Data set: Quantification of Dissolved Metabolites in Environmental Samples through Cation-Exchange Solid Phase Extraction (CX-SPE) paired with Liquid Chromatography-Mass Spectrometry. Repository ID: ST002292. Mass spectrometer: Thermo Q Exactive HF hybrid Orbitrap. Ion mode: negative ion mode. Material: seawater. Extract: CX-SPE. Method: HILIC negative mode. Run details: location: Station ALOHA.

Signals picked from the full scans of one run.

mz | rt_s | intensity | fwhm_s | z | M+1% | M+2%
139.039 | 135 | 1.0e5 | 7 | - | - | -
163.076 | 135 | 8.5e4 | 10 | - | - | -
206.082 | 135 | 8.3e4 | 6 | - | - | -
122.060 | 135 | 7.9e4 | 10 | - | - | -
317.140 | 135 | 7.7e4 | 5 | - | - | -
115.029 | 135 | 7.7e4 | 7 | - | - | -
230.083 | 135 | 7.5e4 | 8 | - | - | -
249.077 | 135 | 7.1e4 | 8 | - | - | -
205.025 | 135 | 6.7e4 | 6 | - | - | -
123.081 | 135 | 6.3e4 | 8 | - | - | -
220.098 | 135 | 6.2e4 | 14 | - | - | -
138.055 | 135 | 5.8e4 | 9 | - | - | -
277.109 | 135 | 4.9e4 | 6 | - | - | -
194.046 | 135 | 4.9e4 | 17 | - | - | -
208.098 | 135 | 4.8e4 | 8 | - | - | -
109.028 | 135 | 4.7e4 | 9 | - | - | -
222.017 | 135 | 4.6e4 | 5 | - | - | -
127.039 | 136 | 3.3e5 | 5 | - | - | -
123.044 | 136 | 3.3e5 | 5 | - | - | -
94.029 | 136 | 2.8e5 | 6 | - | - | -
213.015 | 136 | 2.8e5 | 12 | - | - | -
137.035 | 136 | 2.7e5 | 6 | - | - | -
192.066 | 136 | 2.5e5 | 5 | - | - | -
150.055 | 136 | 2.2e5 | 5 | - | - | -
200.129 | 136 | 2.2e5 | 4 | - | - | -
197.024 | 136 | 2.1e5 | 6 | - | - | -
126.904 | 136 | 2.0e5 | 10 | - | - | -
361.224 | 136 | 1.9e5 | 4 | - | - | -
147.057 | 136 | 1.8e5 | 4 | - | - | -
181.025 | 136 | 1.7e5 | 6 | - | - | -
215.525 | 136 | 1.7e5 | 5 | - | - | -
178.050 | 136 | 1.6e5 | 7 | - | - | -
254.013 | 136 | 1.6e5 | 6 | - | - | -
125.060 | 136 | 1.6e5 | 5 | - | - | -
271.167 | 136 | 1.6e5 | 4 | - | - | -
181.050 | 136 | 1.5e5 | 4 | - | - | -
189.113 | 136 | 1.5e5 | 5 | - | - | -
172.097 | 136 | 1.5e5 | 5 | - | - | -
169.050 | 136 | 1.5e5 | 5 | - | - | -
241.145 | 136 | 1.5e5 | 5 | - | - | -
141.055 | 136 | 1.4e5 | 6 | - | - | -
204.017 | 136 | 1.4e5 | 4 | - | - | -
83.049 | 136 | 1.4e5 | 4 | - | - | -
113.023 | 136 | 1.4e5 | 4 | - | - | -
197.082 | 136 | 1.3e5 | 21 | - | - | -
285.183 | 136 | 1.3e5 | 4 | - | - | -
208.061 | 136 | 1.3e5 | 5 | - | - | -
201.077 | 136 | 1.3e5 | 30 | - | - | -
97.065 | 136 | 1.3e5 | 7 | - | - | -
180.052 | 136 | 1.2e5 | 6 | - | - | -
111.044 | 136 | 1.2e5 | 6 | - | - | -
244.098 | 136 | 1.1e5 | 4 | - | - | -
158.082 | 136 | 1.0e5 | 5 | - | - | -
209.045 | 136 | 1.0e5 | 4 | - | - | -
175.097 | 136 | 9.7e4 | 6 | - | - | -
209.082 | 136 | 9.3e4 | 9 | - | - | -
153.055 | 136 | 9.1e4 | 9 | - | - | -
113.060 | 136 | 8.9e4 | 27 | - | - | -
204.066 | 136 | 7.9e4 | 15 | - | - | -
180.030 | 136 | 7.8e4 | 4 | - | - | -
194.082 | 136 | 7.7e4 | 13 | - | - | -
303.124 | 136 | 7.6e4 | 5 | - | - | -
203.129 | 136 | 7.4e4 | 10 | - | - | -
211.097 | 136 | 7.4e4 | 16 | - | - | -
289.145 | 136 | 6.9e4 | 12 | - | - | -
207.066 | 136 | 6.8e4 | 8 | - | - | -
61.027 | 136 | 6.8e4 | 22 | - | - | -
241.072 | 136 | 6.5e4 | 9 | - | - | -
236.057 | 136 | 6.3e4 | 7 | - | - | -
165.022 | 136 | 6.2e4 | 8 | - | - | -
315.125 | 136 | 5.6e4 | 13 | - | - | -
182.082 | 136 | 5.6e4 | 20 | - | - | -
126.055 | 136 | 5.6e4 | 6 | - | - | -
214.109 | 136 | 5.4e4 | 6 | - | - | -
151.051 | 136 | 5.1e4 | 22 | - | - | -
181.062 | 136 | 4.7e4 | 10 | - | - | -
162.056 | 136 | 4.6e4 | 16 | - | - | -
237.077 | 136 | 4.5e4 | 6 | - | - | -
317.104 | 136 | 4.4e4 | 6 | - | - | -
125.024 | 136 | 4.4e4 | 14 | - | - | -
243.160 | 137 | 3.2e5 | 5 | - | - | -
437.107 | 137 | 3.1e5 | 6 | 1 | 29 | -
226.108 | 137 | 2.6e5 | 6 | - | - | -
208.020 | 137 | 1.9e5 | 4 | - | - | -
312.171 | 137 | 1.6e5 | 6 | - | - | -
171.029 | 137 | 1.5e5 | 9 | - | - | -
185.045 | 137 | 1.4e5 | 8 | - | - | -
203.093 | 137 | 1.3e5 | 6 | - | - | -
202.020 | 137 | 1.3e5 | 6 | - | - | -
170.082 | 137 | 1.3e5 | 6 | - | - | -
275.129 | 137 | 1.2e5 | 4 | - | - | -
235.007 | 137 | 9.5e4 | 4 | - | - | -
156.066 | 137 | 9.2e4 | 29 | - | - | -
231.088 | 137 | 6.7e4 | 7 | - | - | -
289.109 | 137 | 6.7e4 | 8 | - | - | -
242.086 | 137 | 5.5e4 | 8 | - | - | -
197.542 | 137 | 5.1e4 | 4 | - | - | -
98.948 | 137 | 5.0e4 | 8 | - | - | -
217.072 | 137 | 4.3e4 | 6 | - | - | -
61.002 | 137 | 1.7e5 | 17 | - | - | -
99.044 | 137 | 7.4e4 | 16 | - | - | -
247.098 | 137 | 6.4e4 | 8 | - | - | -
243.088 | 137 | 5.5e4 | 19 | - | - | -
334.032 | 138 | 6.7e4 | 8 | - | - | -
229.145 | 138 | 5.8e4 | 5 | - | - | -
227.129 | 139 | 1.7e5 | 10 | - | - | -
88.987 | 139 | 8.4e4 | 20 | - | - | -
207.050 | 140 | 4.4e4 | 114 | - | - | -
143.034 | 141 | 1.2e5 | 50 | - | - | -
217.007 | 141 | 8.5e4 | 8 | - | - | -
154.014 | 141 | 4.3e4 | 11 | - | - | -
151.006 | 142 | 2.7e5 | 17 | - | - | -
93.008 | 142 | 1.5e5 | 6 | - | - | -
149.046 | 142 | 1.2e5 | 8 | - | - | -
420.171 | 142 | 7.5e4 | 35 | - | - | -
159.030 | 142 | 5.4e4 | 9 | - | - | -
101.035 | 142 | 5.3e4 | 93 | - | - | -
150.030 | 142 | 4.7e4 | 6 | - | - | -
243.100 | 142 | 4.6e4 | 12 | - | - | -
255.100 | 142 | 4.6e4 | 7 | - | - | -
211.074 | 142 | 4.4e4 | 10 | - | - | -
114.935 | 143 | 2.5e5 | 6 | - | - | -
109.051 | 143 | 5.5e4 | 10 | - | - | -
104.024 | 143 | 5.3e4 | 11 | - | - | -
133.991 | 143 | 5.2e4 | 10 | - | - | -
200.057 | 143 | 4.6e4 | 17 | - | - | -
379.139 | 143 | 4.6e4 | 60 | - | - | -
343.995 | 144 | 5.3e4 | 9 | - | - | -
178.054 | 144 | 4.9e4 | 45 | - | - | -
162.893 | 144 | 4.6e4 | 21 | - | - | -
156.996 | 145 | 2.2e5 | 20 | - | - | -
61.001 | 146 | 2.2e5 | 6 | - | - | -
124.001 | 147 | 4.4e4 | 10 | - | - | -
170.060 | 149 | 1.1e5 | 28 | - | - | -
212.019 | 149 | 6.5e4 | 12 | - | - | -
236.906 | 149 | 6.2e4 | 15 | - | - | -
185.986 | 150 | 1.3e5 | 28 | - | - | -
195.926 | 150 | 1.2e5 | 12 | - | - | -
146.965 | 150 | 5.6e4 | 32 | - | - | -
241.018 | 150 | 4.5e4 | 13 | - | - | -
162.959 | 151 | 5.8e4 | 92 | - | - | -
117.928 | 153 | 5.0e4 | 19 | - | - | -
419.187 | 153 | 4.5e4 | 12 | - | - | -
61.115 | 154 | 1.2e5 | 24 | - | - | -
201.012 | 154 | 8.9e4 | 31 | - | - | -
194.906 | 155 | 1.3e5 | 34 | - | - | -
111.008 | 155 | 4.2e4 | 34 | - | - | -
100.003 | 156 | 5.0e4 | 21 | - | - | -
235.954 | 157 | 5.7e4 | 30 | - | - | -
154.998 | 157 | 4.2e4 | 9 | - | - | -
178.062 | 158 | 5.3e4 | 16 | - | - | -
208.934 | 159 | 1.5e5 | 34 | - | - | -
229.998 | 159 | 9.1e4 | 19 | - | - | -
286.913 | 159 | 5.2e4 | 26 | - | - | -
152.986 | 159 | 4.9e4 | 11 | - | - | -
173.035 | 159 | 4.3e4 | 17 | - | - | -
272.019 | 160 | 1.6e5 | 160 | - | - | -
210.932 | 160 | 6.3e4 | 16 | - | - | -
182.009 | 160 | 4.7e4 | 8 | - | - | -
232.925 | 162 | 7.7e4 | 25 | - | - | -
82.960 | 162 | 4.3e4 | 45 | - | - | -
131.070 | 163 | 3.4e5 | 27 | - | - | -
89.013 | 163 | 1.5e5 | 16 | - | - | -
202.073 | 163 | 1.3e5 | 16 | - | - | -
119.061 | 163 | 1.2e5 | 25 | - | - | -
160.051 | 163 | 1.1e5 | 23 | - | - | -
142.040 | 163 | 8.7e4 | 12 | - | - | -
158.072 | 163 | 8.3e4 | 33 | - | - | -
115.029 | 163 | 8.2e4 | 33 | - | - | -
204.089 | 163 | 7.8e4 | 19 | - | - | -
255.100 | 163 | 7.5e4 | 13 | - | - | -
109.051 | 163 | 7.3e4 | 19 | - | - | -
237.090 | 163 | 6.6e4 | 35 | - | - | -
191.057 | 163 | 6.2e4 | 40 | - | - | -
117.045 | 163 | 6.2e4 | 46 | - | - | -
201.089 | 163 | 5.7e4 | 16 | - | - | -
211.074 | 163 | 5.6e4 | 39 | - | - | -
149.083 | 163 | 5.4e4 | 41 | - | - | -
218.105 | 163 | 5.3e4 | 12 | - | - | -
137.046 | 163 | 5.3e4 | 22 | - | - | -
230.105 | 163 | 5.2e4 | 21 | - | - | -
227.105 | 163 | 4.8e4 | 15 | - | - | -
241.084 | 163 | 4.7e4 | 14 | - | - | -
187.081 | 163 | 4.7e4 | 14 | - | - | -
131.044 | 163 | 4.5e4 | 17 | - | - | -
389.814 | 164 | 1.0e5 | 14 | - | - | -
217.108 | 164 | 4.4e4 | 21 | - | - | -
134.059 | 165 | 7.2e4 | 9 | - | - | -
176.057 | 165 | 5.1e4 | 15 | - | - | -
229.085 | 165 | 5.1e4 | 15 | - | - | -
239.093 | 165 | 4.7e4 | 13 | - | - | -
61.998 | 166 | 7.9e4 | 33 | - | - | -
227.195 | 166 | 6.3e4 | 11 | - | - | -
166.957 | 166 | 6.3e4 | 48 | - | - | -
123.019 | 166 | 5.6e4 | 33 | - | - | -
211.278 | 166 | 5.3e4 | 37 | - | - | -
198.954 | 166 | 4.3e4 | 32 | - | - | -
153.030 | 166 | 4.3e4 | 19 | - | - | -
90.009 | 167 | 2.5e5 | 13 | - | - | -
177.078 | 167 | 1.9e5 | 38 | - | - | -
93.008 | 167 | 1.9e5 | 17 | - | - | -
164.082 | 167 | 8.8e4 | 17 | - | - | -
147.030 | 167 | 5.1e4 | 14 | - | - | -
91.039 | 167 | 5.1e4 | 63 | - | - | -
176.094 | 167 | 4.6e4 | 14 | - | - | -
156.056 | 167 | 9.2e4 | 15 | - | - | -
216.089 | 167 | 8.8e4 | 13 | - | - | -
257.116 | 167 | 4.3e4 | 14 | - | - | -
196.065 | 168 | 1.1e5 | 61 | - | - | -
265.157 | 168 | 5.7e4 | 30 | - | - | -
257.240 | 168 | 4.6e4 | 57 | - | - | -
186.078 | 169 | 3.2e5 | 11 | - | - | -
147.067 | 169 | 3.0e5 | 19 | - | - | -
122.035 | 169 | 3.0e5 | 12 | - | - | -
111.055 | 169 | 2.6e5 | 10 | - | - | -
65.997 | 169 | 2.4e5 | 12 | - | - | -
96.056 | 169 | 2.3e5 | 17 | - | - | -
107.024 | 169 | 2.3e5 | 35 | - | - | -
138.066 | 169 | 2.2e5 | 28 | - | - | -
108.019 | 169 | 2.1e5 | 4 | - | - | -
108.056 | 169 | 2.1e5 | 11 | - | - | -
172.062 | 169 | 2.1e5 | 20 | - | - | -
308.902 | 169 | 2.0e5 | 11 | - | - | -
146.072 | 169 | 2.0e5 | 35 | - | - | -
149.046 | 169 | 2.0e5 | 10 | - | - | -
116.024 | 169 | 1.8e5 | 13 | - | - | -
97.040 | 169 | 1.8e5 | 13 | - | - | -
121.040 | 169 | 1.8e5 | 9 | - | - | -
134.071 | 169 | 1.7e5 | 7 | - | - | -
76.987 | 169 | 1.6e5 | 4 | - | - | -
104.024 | 169 | 1.6e5 | 6 | - | - | -
161.083 | 169 | 1.4e5 | 17 | - | - | -
69.008 | 169 | 1.3e5 | 5 | - | - | -
67.029 | 169 | 1.3e5 | 26 | - | - | -
160.062 | 169 | 1.2e5 | 15 | - | - | -
113.035 | 169 | 1.1e5 | 41 | - | - | -
98.035 | 169 | 1.0e5 | 7 | - | - | -
161.046 | 169 | 9.7e4 | 17 | - | - | -
188.094 | 169 | 9.4e4 | 15 | - | - | -
165.078 | 169 | 9.1e4 | 11 | - | - | -
94.040 | 169 | 7.8e4 | 24 | - | - | -
76.003 | 169 | 7.4e4 | 5 | - | - | -
158.047 | 169 | 7.4e4 | 13 | - | - | -
312.012 | 169 | 7.0e4 | 82 | - | - | -
84.027 | 169 | 6.8e4 | 27 | - | - | -
164.046 | 169 | 6.7e4 | 20 | - | - | -
199.073 | 169 | 5.9e4 | 17 | - | - | -
94.004 | 169 | 5.9e4 | 14 | - | - | -
146.046 | 169 | 5.7e4 | 7 | - | - | -
115.050 | 169 | 5.5e4 | 7 | - | - | -
215.105 | 169 | 5.1e4 | 10 | - | - | -
239.113 | 169 | 5.0e4 | 168 | - | - | -
204.034 | 170 | 1.2e5 | 37 | - | - | -
167.836 | 170 | 5.7e4 | 69 | - | - | -
127.003 | 170 | 5.2e4 | 17 | - | - | -
61.017 | 171 | 1.7e5 | 8 | - | - | -
123.901 | 172 | 1.8e5 | 18 | - | - | -
110.939 | 172 | 5.2e4 | 34 | - | - | -
337.907 | 173 | 2.3e5 | 17 | - | - | -
339.905 | 173 | 1.0e5 | 17 | - | - | -
169.834 | 173 | 8.0e4 | 9 | - | - | -
241.051 | 173 | 6.9e4 | 22 | - | - | -
136.998 | 173 | 6.4e4 | 12 | - | - | -
226.010 | 173 | 6.4e4 | 52 | - | - | -
139.934 | 173 | 6.0e4 | 8 | - | - | -
132.867 | 174 | 1.1e5 | 40 | - | - | -
140.962 | 174 | 1.0e5 | 7 | - | - | -
338.993 | 174 | 7.7e4 | 7 | - | - | -
125.899 | 174 | 6.9e4 | 11 | - | - | -
241.218 | 174 | 5.0e4 | 17 | - | - | -
125.024 | 174 | 4.2e4 | 16 | - | - | -
201.023 | 175 | 1.4e5 | 14 | - | - | -
134.864 | 175 | 9.6e4 | 17 | - | - | -
81.952 | 175 | 7.7e4 | 10 | - | - | -
302.922 | 175 | 7.1e4 | 6 | - | - | -
227.191 | 175 | 6.2e4 | 17 | - | - | -
528.004 | 175 | 5.5e4 | 9 | - | - | -
200.057 | 175 | 4.8e4 | 35 | - | - | -
122.962 | 175 | 4.8e4 | 7 | - | - | -
140.965 | 176 | 2.6e5 | 7 | - | - | -
167.053 | 176 | 1.5e5 | 28 | - | - | -
258.922 | 176 | 5.1e4 | 26 | - | - | -
109.941 | 176 | 4.7e4 | 57 | - | - | -
224.944 | 177 | 7.8e4 | 8 | - | - | -
233.155 | 177 | 5.5e4 | 66 | - | - | -
116.959 | 177 | 4.2e4 | 46 | - | - | -
122.035 | 180 | 2.6e5 | 19 | - | - | -
210.078 | 180 | 1.1e5 | 22 | - | - | -
96.044 | 180 | 5.9e4 | 36 | - | - | -
138.030 | 180 | 4.5e4 | 17 | - | - | -
183.067 | 181 | 1.1e5 | 16 | - | - | -
174.078 | 181 | 1.1e5 | 18 | - | - | -
157.991 | 181 | 7.3e4 | 15 | - | - | -
61.027 | 182 | 7.0e4 | 21 | - | - | -
260.916 | 182 | 7.0e4 | 10 | - | - | -
201.089 | 182 | 6.9e4 | 8 | - | - | -
199.074 | 182 | 5.8e4 | 7 | - | - | -
123.019 | 182 | 5.5e4 | 19 | - | - | -
146.046 | 182 | 4.7e4 | 19 | - | - | -
136.040 | 182 | 4.3e4 | 13 | - | - | -
255.100 | 182 | 4.3e4 | 17 | - | - | -
227.031 | 183 | 4.6e4 | 11 | - | - | -
123.067 | 184 | 1.8e5 | 23 | - | - | -
191.094 | 184 | 8.3e4 | 15 | - | - | -
84.019 | 184 | 7.9e4 | 16 | - | - | -
76.003 | 184 | 7.1e4 | 7 | - | - | -
262.914 | 184 | 5.9e4 | 9 | - | - | -
187.073 | 184 | 5.8e4 | 15 | - | - | -
147.030 | 184 | 5.4e4 | 22 | - | - | -
229.018 | 185 | 1.6e5 | 21 | - | - | -
167.034 | 185 | 1.1e5 | 22 | - | - | -
198.041 | 185 | 5.9e4 | 15 | - | - | -
228.070 | 185 | 5.1e4 | 91 | - | - | -
215.002 | 186 | 2.3e5 | 11 | - | - | -
61.115 | 186 | 1.4e5 | 12 | - | - | -
176.082 | 186 | 6.4e4 | 37 | - | - | -
176.057 | 186 | 4.7e4 | 13 | - | - | -
122.024 | 187 | 7.5e4 | 26 | - | - | -
182.997 | 187 | 4.3e4 | 9 | - | - | -
128.054 | 188 | 1.0e5 | 14 | - | - | -
227.105 | 188 | 5.5e4 | 15 | - | - | -
164.986 | 189 | 2.4e5 | 13 | - | - | -
248.055 | 189 | 1.1e5 | 169 | - | - | -
114.068 | 189 | 7.9e4 | 30 | - | - | -
61.027 | 189 | 6.7e4 | 11 | - | - | -
205.017 | 189 | 5.9e4 | 28 | - | - | -
130.057 | 189 | 5.6e4 | 14 | - | - | -
179.057 | 189 | 5.0e4 | 14 | - | - | -
100.960 | 189 | 5.0e4 | 70 | - | - | -
242.105 | 189 | 4.9e4 | 10 | - | - | -
93.045 | 190 | 2.9e5 | 39 | - | - | -
83.049 | 190 | 4.8e4 | 40 | - | - | -
151.006 | 191 | 6.6e4 | 18 | - | - | -
154.050 | 191 | 6.5e4 | 7 | - | - | -
167.053 | 193 | 1.3e5 | 7 | - | - | -
243.992 | 193 | 8.8e4 | 8 | - | - | -
251.105 | 193 | 4.8e4 | 8 | - | - | -
126.952 | 193 | 4.4e4 | 7 | - | - | -
213.023 | 194 | 2.0e5 | 17 | - | - | -
196.910 | 194 | 1.8e5 | 9 | - | - | -
126.904 | 194 | 1.3e5 | 14 | - | - | -
139.051 | 194 | 8.0e4 | 18 | - | - | -
204.536 | 194 | 6.4e4 | 5 | - | - | -
230.105 | 194 | 5.1e4 | 20 | - | - | -
128.009 | 195 | 1.5e5 | 8 | - | - | -
100.003 | 195 | 4.9e4 | 48 | - | - | -
145.966 | 196 | 5.9e4 | 7 | - | - | -
61.115 | 196 | 1.2e5 | 7 | - | - | -
212.019 | 196 | 1.2e5 | 33 | - | - | -
229.145 | 196 | 7.5e4 | 38 | - | - | -
142.947 | 197 | 7.7e4 | 7 | - | - | -
227.185 | 197 | 5.5e4 | 23 | - | - | -
102.019 | 199 | 5.7e4 | 14 | - | - | -
167.053 | 201 | 1.5e5 | 7 | - | - | -
115.998 | 201 | 6.3e4 | 8 | - | - | -
61.115 | 202 | 1.3e5 | 5 | - | - | -
136.040 | 202 | 1.0e5 | 12 | - | - | -
160.991 | 203 | 1.7e5 | 14 | - | - | -
181.014 | 203 | 5.7e4 | 8 | - | - | -
134.009 | 203 | 5.4e4 | 8 | - | - | -
148.062 | 204 | 9.5e4 | 52 | - | - | -
76.987 | 204 | 6.9e4 | 8 | - | - | -
96.044 | 204 | 4.6e4 | 14 | - | - | -
88.039 | 205 | 1.1e5 | 13 | - | - | -
181.991 | 207 | 2.1e5 | 15 | 1 | 11 | -
188.990 | 207 | 7.7e4 | 23 | - | - | -
227.105 | 208 | 6.2e4 | 10 | - | - | -
227.002 | 208 | 4.8e4 | 16 | - | - | -
116.959 | 208 | 4.3e4 | 20 | - | - | -
185.082 | 209 | 1.3e5 | 32 | - | - | -
142.040 | 209 | 7.1e4 | 7 | - | - | -
211.074 | 209 | 6.2e4 | 13 | - | - | -
201.089 | 209 | 5.8e4 | 8 | - | - | -
176.094 | 209 | 5.5e4 | 6 | - | - | -
215.093 | 209 | 5.2e4 | 50 | - | - | -
177.981 | 209 | 5.1e4 | 14 | - | - | -
230.105 | 209 | 4.8e4 | 8 | - | - | -
218.105 | 209 | 4.5e4 | 11 | - | - | -
175.062 | 211 | 2.2e5 | 12 | - | - | -
144.056 | 211 | 1.8e5 | 8 | - | - | -
214.018 | 211 | 1.7e5 | 17 | - | - | -
201.998 | 211 | 1.6e5 | 15 | - | - | -
142.014 | 211 | 8.9e4 | 5 | - | - | -
135.030 | 211 | 7.7e4 | 12 | - | - | -
194.940 | 211 | 6.2e4 | 14 | - | - | -
196.016 | 211 | 5.5e4 | 15 | - | - | -
84.027 | 211 | 5.4e4 | 38 | - | - | -
242.105 | 211 | 5.0e4 | 30 | - | - | -
217.505 | 211 | 4.8e4 | 36 | - | - | -
197.083 | 211 | 4.8e4 | 27 | - | - | -
155.946 | 211 | 4.4e4 | 19 | - | - | -
162.078 | 212 | 1.5e5 | 12 | - | - | -
61.115 | 213 | 1.4e5 | 8 | - | - | -
227.181 | 213 | 6.4e4 | 24 | - | - | -
128.941 | 213 | 4.8e4 | 7 | - | - | -
127.039 | 214 | 1.5e5 | 41 | - | - | -
167.053 | 214 | 1.2e5 | 14 | - | - | -
226.018 | 214 | 9.4e4 | 38 | - | - | -
209.009 | 214 | 6.0e4 | 12 | - | - | -
142.014 | 215 | 1.2e5 | 9 | - | - | -
